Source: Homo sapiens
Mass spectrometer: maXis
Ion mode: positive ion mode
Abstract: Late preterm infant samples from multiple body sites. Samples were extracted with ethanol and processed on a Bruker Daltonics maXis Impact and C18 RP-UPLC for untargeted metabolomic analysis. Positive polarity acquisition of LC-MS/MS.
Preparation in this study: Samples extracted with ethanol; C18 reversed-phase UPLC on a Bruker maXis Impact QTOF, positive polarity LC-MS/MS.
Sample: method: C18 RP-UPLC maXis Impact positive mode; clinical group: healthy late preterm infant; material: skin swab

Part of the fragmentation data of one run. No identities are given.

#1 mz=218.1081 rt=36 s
m/z:
215.023 197.014 218.108 105.034 179.000
rel_int:
999 703 369 283 254

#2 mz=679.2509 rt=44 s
m/z:
365.135 337.104 366.141 338.110 339.113 367.141
rel_int:
999 478 223 84 30 23

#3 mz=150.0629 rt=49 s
m/z:
105.035 95.050 77.040 106.037 105.007
rel_int:
999 230 148 93 50

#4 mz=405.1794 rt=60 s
m/z:
217.075 245.070 235.083 199.064 263.078 181.055 227.057 246.076 218.078 341.168 247.068 173.052 233.078
rel_int:
999 793 356 347 292 84 83 76 67 51 36 35 31

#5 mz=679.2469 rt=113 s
m/z:
365.134 337.104 366.137 338.106 339.113 367.141 467.194 622.022 365.065
rel_int:
999 548 253 97 34 34 25 24 23

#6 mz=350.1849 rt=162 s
m/z:
350.181 239.106 283.099 255.101 191.069 212.081
rel_int:
999 644 424 355 314 310

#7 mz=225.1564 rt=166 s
m/z:
207.147 179.153 96.068 225.158 109.075 95.059 208.149 105.028 223.144 110.082 150.054 119.084 180.154 173.051 123.092 136.098
rel_int:
999 463 321 218 176 104 77 62 57 53 48 47 47 42 40 39

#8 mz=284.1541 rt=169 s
m/z:
265.138 284.155 167.069 266.146 215.022 233.067 131.055 97.065 247.115 149.059
rel_int:
999 620 288 228 155 146 140 137 122 113

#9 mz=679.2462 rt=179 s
m/z:
365.134 337.103 366.139 338.110 305.089 367.174 181.051 339.173 505.168 503.209 504.216 369.222
rel_int:
999 529 164 131 57 52 51 46 44 38 38 30

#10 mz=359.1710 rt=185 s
m/z:
235.083 217.072 163.075 105.033 199.064 233.068 215.058 218.076 181.050 236.088 359.173 197.045 164.076 151.074 149.060 253.097 217.025 216.072
rel_int:
999 739 238 188 185 160 87 70 61 47 43 42 41 37 34 33 29 27

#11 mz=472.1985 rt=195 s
m/z:
472.198 454.189 455.191 171.090 247.084 408.234 293.091 275.079 426.188 229.070 251.120 158.082 390.222 409.245 267.150 456.201 469.187 225.103 391.219 258.084 265.096 233.076
rel_int:
999 526 132 62 62 59 54 52 38 30 29 27 25 24 21 21 21 20 19 19 19 18

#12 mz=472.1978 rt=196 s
m/z:
472.197 454.187 455.193 171.093 469.196 469.277 469.231 390.228 265.140 275.082 293.096 408.234 283.149 225.102 149.062 249.111 123.045 261.100 158.079 470.245 456.193 247.079
rel_int:
999 397 142 95 87 75 65 62 55 53 48 47 44 44 43 41 41 40 40 39 39 37

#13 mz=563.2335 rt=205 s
m/z:
319.104 301.094 263.077 245.068 320.108 563.233 302.098 227.057 267.155 247.093 321.108 264.080 285.130 299.095 337.101 305.133 246.073 281.085 317.065 342.122
rel_int:
999 393 213 146 140 84 47 37 33 31 26 23 16 14 13 13 13 12 12 11

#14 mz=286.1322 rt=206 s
m/z:
286.131 257.093 151.068 125.059 160.077 229.091 149.093 189.040 135.081 203.053 151.111 231.051 191.105 123.083 109.102 177.089 209.110 161.096
rel_int:
999 625 569 445 387 316 283 274 234 234 231 216 211 207 205 189 171 169

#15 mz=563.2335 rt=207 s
m/z:
319.104 301.094 263.077 245.066 320.107 563.232 247.092 267.156 302.097 337.103 227.055 321.118 264.084 285.129 261.042 281.089 303.097 338.105 305.131 299.097 248.098 323.144
rel_int:
999 418 243 159 118 73 65 52 46 40 39 39 30 28 21 16 16 14 13 13 12 12

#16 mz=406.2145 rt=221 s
m/z:
406.214 233.070 403.706 105.034 404.205 149.059 89.061 403.212 267.051 133.083 381.199 193.084 251.074 285.066 240.108 363.215 389.202 225.047 218.106 391.210 351.179
rel_int:
999 181 169 153 128 111 109 109 88 80 75 63 62 62 61 59 52 50 49 49 49

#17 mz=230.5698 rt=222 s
m/z:
215.021 105.034 197.011 179.000 149.058 160.990 216.023 95.050 150.062 198.015 106.037 163.027 77.039 181.038 117.001 119.001 56.969 137.009 100.990 217.025 180.001 219.016
rel_int:
999 756 675 411 384 190 88 82 65 64 62 58 43 40 37 34 31 30 28 24 22 22

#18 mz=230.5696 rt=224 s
m/z:
215.021 105.034 197.010 179.000 149.058 160.989 95.049 216.025 106.037 150.062 163.028 117.000 77.040 198.013 180.004 145.017 100.991 119.000 56.968 181.035 161.993 217.021
rel_int:
999 872 728 467 363 215 132 90 82 63 62 58 58 55 41 39 39 33 29 27 23 23

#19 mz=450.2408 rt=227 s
m/z:
450.239 447.232 447.731 133.085 233.073 105.033 285.065 301.094 448.230 149.057 425.215 240.111 207.051 277.089 177.110 230.070 218.098 234.080 239.118 435.228 239.001 89.059
rel_int:
999 292 128 90 75 51 50 49 47 39 38 34 33 32 30 30 29 29 28 27 27 27

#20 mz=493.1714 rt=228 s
m/z:
301.094 319.104 283.083 302.097 285.061 267.052 215.020 283.149 303.029 281.135 273.098 151.036 233.076 257.103 267.119 303.097 197.011 281.169 493.171 249.044 251.159 320.107
rel_int:
999 260 187 168 138 102 88 72 72 61 52 49 48 46 44 43 35 35 35 32 30 27

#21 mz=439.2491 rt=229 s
m/z:
233.077 437.246 234.079 89.062 247.083 133.087 245.066 231.098 105.035 283.084 301.093 263.081 265.135 233.115 215.022 181.055 285.069 379.201 177.106 191.110 365.164 419.236
rel_int:
999 259 47 41 38 37 35 33 33 33 33 32 29 29 28 27 27 24 24 23 23 23

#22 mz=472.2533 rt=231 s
m/z:
472.253 469.245 233.078 469.741 133.085 263.124 265.136 261.104 470.264 89.060 263.081 105.034 301.093 177.119 267.053 267.116 203.060 215.018 149.061 151.040 265.100 285.065
rel_int:
999 251 111 107 77 57 50 48 48 39 36 34 31 31 30 29 28 28 28 27 25 25

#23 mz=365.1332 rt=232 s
m/z:
251.124 365.134 349.197 215.021 363.174 179.001 293.132 197.010 233.116 363.221 307.149 309.164 149.024 335.181 252.130 265.150 347.177 175.123 167.069 105.031 131.084
rel_int:
999 949 447 414 333 292 204 192 170 143 115 106 94 93 92 88 86 85 84 83 79

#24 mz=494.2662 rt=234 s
m/z:
494.267 491.258 491.758 133.085 233.075 492.257 177.109 89.059 263.080 285.066 221.133 267.052 261.095 247.086 283.150 301.088 153.089 249.149 315.213 281.129 282.114 155.098
rel_int:
999 180 103 81 68 60 53 42 41 39 36 31 31 30 28 26 26 26 25 24 22 21

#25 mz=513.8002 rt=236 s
m/z:
305.135 133.085 89.059 177.109 144.076 511.282 306.138 303.109 337.102 301.091 512.271 283.083 124.079 218.100
rel_int:
999 898 343 328 298 265 233 224 197 193 175 168 144 141

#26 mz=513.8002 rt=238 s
m/z:
133.086 305.131 89.060 177.111 124.080 303.114 102.067 277.095 511.289 255.085 249.133 271.084 306.134 511.250 317.082 259.081 134.087 295.147
rel_int:
999 677 673 386 260 259 240 230 199 178 169 165 163 156 154 150 146 144

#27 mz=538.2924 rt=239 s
m/z:
538.291 337.100 535.283 133.086 89.059 535.786 277.092 536.289 325.158 323.140 124.079 321.162 177.111 338.106 325.198 301.093 237.113 259.085 275.053 355.103 261.107 329.129
rel_int:
999 201 149 129 79 65 58 51 46 45 41 38 38 33 30 30 29 26 24 24 24 24

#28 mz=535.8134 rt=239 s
m/z:
89.060 133.084 337.104 533.297 177.110 277.091 347.161 533.264 325.125 221.139 338.105 102.065 333.064 323.188 323.141 534.307 215.027 335.141 155.098 326.139 277.148
rel_int:
999 998 675 393 341 299 255 253 233 218 207 183 158 144 143 134 130 124 123 120 118

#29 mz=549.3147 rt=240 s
m/z:
337.102 338.106 237.108 233.077 133.086 365.133 89.061 339.110 177.111 166.088 547.247 234.084 337.032 321.162 366.133 546.290 335.180 238.110 277.098 337.160 144.078 134.088
rel_int:
999 163 161 110 97 76 48 39 34 23 23 22 19 18 18 17 16 16 16 15 15 14

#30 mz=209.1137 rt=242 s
m/z:
105.033 149.059 95.050 106.035 105.068 109.063 81.068
rel_int:
999 460 128 45 42 41 38

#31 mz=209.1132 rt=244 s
m/z:
105.033 149.058 95.049 123.078 150.061 77.040
rel_int:
999 461 108 49 45 43

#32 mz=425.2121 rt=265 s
m/z:
425.212 423.238 209.076 423.193 245.137 180.984 152.995 111.079 269.170 109.065 265.102 219.139 273.094 223.126
rel_int:
999 184 122 81 72 48 39 36 36 35 35 34 34 34

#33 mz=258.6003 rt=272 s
m/z:
105.033 215.020 197.010 163.074 179.000 160.989 106.037 164.077 211.026 95.049 229.035 216.023 198.013 233.029 180.003 151.027 133.016 193.014 77.040 191.058 209.069 115.008
rel_int:
999 690 446 386 261 136 91 61 58 55 54 52 41 39 36 34 29 28 26 26 25 20

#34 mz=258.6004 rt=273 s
m/z:
105.033 215.021 197.010 163.075 179.000 106.037 160.988 164.078 95.048 233.029 211.027 193.016 198.013 229.040 131.001 191.057 133.016 77.037 216.025 151.021 183.028 180.000
rel_int:
999 515 412 406 215 137 102 78 63 39 36 31 30 29 28 27 25 23 22 21 19 19

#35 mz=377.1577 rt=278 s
m/z:
258.098 215.020 295.083 197.010 313.092 179.000 105.034 197.081 206.086 209.066 191.058 160.990 277.073 259.103 154.073 375.177 296.085 145.068 166.055 173.048 157.050 314.097
rel_int:
999 682 500 399 256 227 207 202 118 111 109 105 75 74 61 57 55 50 50 44 40 40

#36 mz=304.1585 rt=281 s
m/z:
215.021 287.114 269.104 197.010 179.000 231.085 247.083 225.078 105.033 191.058 251.095 209.068 216.021 271.118 160.991 243.090 213.075 233.030 257.102 153.123 180.006 189.040
rel_int:
999 709 699 567 460 224 174 166 152 143 143 129 112 105 104 100 97 91 90 77 70 69

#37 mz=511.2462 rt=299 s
m/z:
511.247 509.260 509.304 509.241 285.098 261.108 303.104 508.283 387.202 247.080 491.287 245.139 275.118 467.255 227.123 255.087 233.075 181.088
rel_int:
999 119 103 101 88 76 62 48 47 37 34 34 33 33 32 32 31 30

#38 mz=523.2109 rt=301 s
m/z:
523.208 463.190 403.170 521.333 521.291 464.194 283.126 117.070 520.287 520.327 143.084 343.153 201.124 131.087 223.107 404.173 521.238 301.094 261.148 147.077 149.061 313.092
rel_int:
999 745 359 318 303 221 204 178 175 173 160 155 130 99 87 86 86 83 75 59 59 59

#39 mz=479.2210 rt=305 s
m/z:
479.219 477.249 249.105 261.108 247.091 369.191 125.094
rel_int:
999 178 67 58 49 49 48

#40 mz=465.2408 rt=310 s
m/z:
149.059 465.245 463.262 463.227 149.023 393.081 150.060 233.074 381.091 463.185 245.068 137.098 249.106 99.048 215.020 223.093 277.064
rel_int:
999 900 329 304 227 161 160 146 129 104 93 87 80 75 71 70 70

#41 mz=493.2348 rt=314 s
m/z:
493.235 249.106 305.134 491.257 306.132 250.108 215.022 491.211 301.093 167.070 245.137 211.091 223.127
rel_int:
999 359 193 179 74 66 64 57 55 53 51 43 43

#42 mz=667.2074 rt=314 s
m/z:
353.096 337.100 354.101 338.104 609.243 335.180 335.219 353.226 339.108 353.044 351.188 549.221 355.102 665.381 353.189 622.028 227.122 339.200 665.297 665.341 336.220 337.232
rel_int:
999 879 254 239 99 83 62 52 42 40 36 32 32 28 26 24 22 22 22 22 21 20

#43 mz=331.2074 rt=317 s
m/z:
149.058 105.032 125.095 165.053 150.062 97.101 121.026 189.111 171.097 95.086 107.084 97.064 149.094 153.089 93.071 159.114
rel_int:
999 275 146 126 101 68 54 39 35 33 31 29 28 26 24 23

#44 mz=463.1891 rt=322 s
m/z:
463.188 347.105 461.253 233.076 348.108 243.082 109.103 461.206 227.127 241.142 271.113 171.095
rel_int:
999 206 66 65 37 29 27 25 25 21 21 20

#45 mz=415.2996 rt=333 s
m/z:
415.297 413.286 247.086 227.126 125.097 149.055 413.218
rel_int:
999 108 62 49 46 45 45

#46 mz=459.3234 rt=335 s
m/z:
459.323 457.309 457.240 95.086 149.059 227.132 121.100 245.136 280.258
rel_int:
999 108 35 29 27 26 25 25 24

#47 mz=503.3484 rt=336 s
m/z:
503.348 501.335 501.282 501.250 261.109 262.109 221.116 149.061
rel_int:
999 130 86 54 50 37 28 21

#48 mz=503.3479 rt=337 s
m/z:
503.350 501.320 501.282 261.102
rel_int:
999 96 70 62

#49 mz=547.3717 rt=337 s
m/z:
547.376 337.102 545.352 338.105 387.234 227.124 233.074 125.094 369.226 189.106 171.100 245.137 339.111 545.268 529.325 217.139 133.100 143.104 261.108 359.234 511.206 97.103
rel_int:
999 481 128 109 102 81 77 74 53 52 51 46 44 42 37 36 35 34 33 28 23 23

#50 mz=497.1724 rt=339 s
m/z:
497.172 381.089 233.078 261.105 495.281 125.093 149.057 119.084 463.361 165.087 285.060 353.211 147.117
rel_int:
999 136 117 94 43 36 29 20 20 19 19 18 17

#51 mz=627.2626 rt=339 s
m/z:
624.029 627.264 439.158 457.171 625.032 227.127 453.176 263.074 625.322 471.192 301.095 133.087 541.999 125.093 245.065 213.114 440.173 231.051 595.436 337.099 623.021 407.053
rel_int:
999 600 382 246 239 219 204 173 144 140 128 118 106 104 101 92 68 65 65 63 62 62

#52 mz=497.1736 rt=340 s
m/z:
497.172 233.076 381.090 382.094 261.104 495.286 234.077 153.091 305.097 383.097 157.083 267.047 189.008 495.229 215.021 123.115 89.059 494.285 133.090
rel_int:
999 256 247 47 36 25 24 16 16 15 15 12 12 11 11 10 10 10 10

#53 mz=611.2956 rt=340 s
m/z:
611.299 423.193 609.318 437.210 227.128 211.095 438.212 608.373 197.076 424.200 125.094 367.205 365.192 147.076 385.180 213.111 231.133 375.165 133.086 337.102 267.154 608.336
rel_int:
999 150 129 76 59 46 40 40 39 34 34 32 31 31 31 31 31 31 29 29 28 26

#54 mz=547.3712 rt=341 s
m/z:
547.374 337.101 545.352 338.104 233.074 545.259 189.113 359.240 335.219 337.233 217.143 227.126 338.233 337.200 109.104 261.109 544.274 369.222 171.097 97.100 165.086 307.189
rel_int:
999 530 257 129 97 45 38 35 33 32 31 30 29 29 28 26 26 25 24 24 22 22

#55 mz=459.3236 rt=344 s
m/z:
459.322 457.306 233.075 249.108 247.078 371.207 109.100 457.251
rel_int:
999 214 51 37 32 32 31 30

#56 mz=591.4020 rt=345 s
m/z:
591.403 589.382 227.126 337.101 171.103 589.328 125.095 189.111 351.213 369.224 387.240 245.137 279.158 371.211 401.237 369.196 261.107 387.198 351.182 557.324 397.218 365.137
rel_int:
999 252 140 125 76 70 67 66 65 61 50 45 42 42 36 34 34 33 32 30 28 27

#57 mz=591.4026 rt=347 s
m/z:
591.401 589.387 337.101 227.126 589.319 371.210 189.112 245.134 387.232 381.120 588.350 125.093 351.215 369.225 261.109 151.111 571.357 262.110
rel_int:
999 262 181 119 83 68 59 55 47 43 35 34 34 31 28 26 26 24

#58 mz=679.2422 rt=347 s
m/z:
365.132 337.103 366.133 677.436 338.107 367.204 677.373 367.142 335.219 369.169 385.191 365.191 337.231 227.126 363.174 367.248 349.173 364.164 676.338 319.191 383.163 339.112
rel_int:
999 498 233 125 101 92 71 63 61 50 50 50 47 38 35 31 29 28 26 25 25 25

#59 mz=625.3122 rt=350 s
m/z:
622.021 623.024 625.313 539.999 477.984 558.010 437.211 393.967 475.989 541.004 455.982 413.971 415.968 331.950 211.092 289.940 438.213
rel_int:
999 261 169 120 42 41 41 27 26 24 22 18 14 14 13 11 10

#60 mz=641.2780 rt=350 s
m/z:
641.278 453.173 227.126 471.185 263.077 335.218 245.066 454.175 337.101 415.151 472.186 301.098 331.183 639.326 189.110 338.107 228.129 455.179 397.152 293.211 371.204 319.103
rel_int:
999 866 647 374 272 198 159 158 136 107 103 93 87 87 65 61 58 49 49 46 45 45

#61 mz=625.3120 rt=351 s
m/z:
622.021 623.025 540.000 625.314 477.984 558.011 475.989 393.967 541.001 455.982 415.967 413.973 437.209 331.950 351.957
rel_int:
999 270 118 63 44 42 27 25 22 21 19 18 18 12 11

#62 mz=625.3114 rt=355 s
m/z:
622.022 623.025 540.000 477.983 558.009 393.967 625.314 475.988 455.982 541.003 415.967 413.973 351.957 331.949
rel_int:
999 270 113 39 39 27 23 23 21 21 17 14 13 12

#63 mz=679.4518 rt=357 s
m/z:
679.452 365.131 337.100 366.137 367.205 335.218 677.425 338.105 365.228 367.155 677.347 363.119 385.190 369.175 337.233 383.172 381.128 371.198 349.146 363.213 493.232 387.204
rel_int:
999 868 455 204 204 120 105 73 72 55 53 51 36 34 30 30 29 28 27 27 25 24
